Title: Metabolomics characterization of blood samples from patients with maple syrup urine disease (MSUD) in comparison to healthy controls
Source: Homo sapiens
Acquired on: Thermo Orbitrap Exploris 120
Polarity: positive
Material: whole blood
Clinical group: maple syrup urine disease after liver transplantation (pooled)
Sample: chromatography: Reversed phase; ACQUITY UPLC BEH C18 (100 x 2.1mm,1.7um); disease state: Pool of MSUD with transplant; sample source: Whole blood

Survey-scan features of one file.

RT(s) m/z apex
27 404.8286 1.2e6
27 608.7907 9.7e5
27 692.7523 9.3e5
27 676.7782 6.6e5
27 298.1874 6.6e5
27 572.7534 6.2e5
27 592.8164 5.7e5
27 420.8051 5.7e5
27 610.7880 4.1e5
27 660.8039 3.5e5
27 424.8932 3.3e5
27 642.7373 3.3e5
27 574.7510 2.8e5
27 754.7187 2.6e5
27 794.6877 2.5e5
27 846.7000 2.3e5
27 476.8108 2.1e5
27 576.8418 2.0e5
27 812.7529 1.8e5
27 862.6746 1.8e5
27 556.7782 1.3e6
27 624.7649 1.1e6
27 524.8289 1.1e6
27 708.7271 7.6e5
27 640.7398 7.4e5
27 760.7403 6.1e5
27 776.7147 5.9e5
27 724.7021 5.3e5
27 844.7013 4.2e5
27 792.6887 4.0e5
27 778.7116 3.8e5
27 632.7823 3.6e5
27 744.7660 3.5e5
27 309.1251 3.4e5
27 860.6760 3.0e5
27 504.7667 3.0e5
27 719.7237 2.8e5
27 762.7032 2.6e5
27 276.9963 2.2e5
27 822.7077 2.0e5
27 756.7247 1.8e5
27 785.7003 1.7e5
27 560.7726 1.5e5
27 462.8617 1.4e6
27 542.7314 1.4e6
27 630.7848 1.4e6
27 546.8233 1.3e6
27 678.7065 1.3e6
27 714.7462 1.2e6
27 746.6943 1.2e6
27 596.7430 1.1e6
27 374.8085 1.0e6
27 798.7076 9.5e5
27 814.6818 8.9e5
27 610.7190 8.3e5
27 460.7678 7.7e5
27 226.9515 7.4e5
27 680.7043 6.9e5
27 544.7296 6.7e5
27 614.8107 6.6e5
27 830.6560 6.5e5
27 698.7722 6.4e5
27 782.7340 6.2e5
27 612.7171 5.3e5
27 882.6696 5.0e5
27 762.6697 4.8e5
27 800.7064 4.6e5
27 378.9002 4.4e5
27 898.6427 4.1e5
27 193.0350 4.0e5
27 514.7792 3.8e5
27 530.7531 3.8e5
27 530.8492 3.6e5
27 832.6538 3.3e5
27 446.7920 3.3e5
27 396.8722 3.2e5
27 766.7589 3.1e5
27 548.8210 3.1e5
27 442.1919 3.0e5
27 900.6424 2.8e5
27 381.1674 2.7e5
27 374.9733 2.5e5
27 362.8308 2.3e5
27 360.9576 2.1e5
27 210.8822 2.1e5
27 336.1432 2.0e5
27 344.9837 1.9e5
27 837.6776 1.8e5
27 658.7126 1.2e5
27 896.7142 1.1e5
28 174.9380 1.3e6
28 106.9508 1.3e6
28 90.9768 1.1e6
28 294.8435 8.3e5
28 209.0089 7.3e5
28 278.8695 5.3e5
28 310.9128 5.1e5
28 185.0687 4.3e5
28 328.8850 4.2e5
28 158.9641 3.8e5
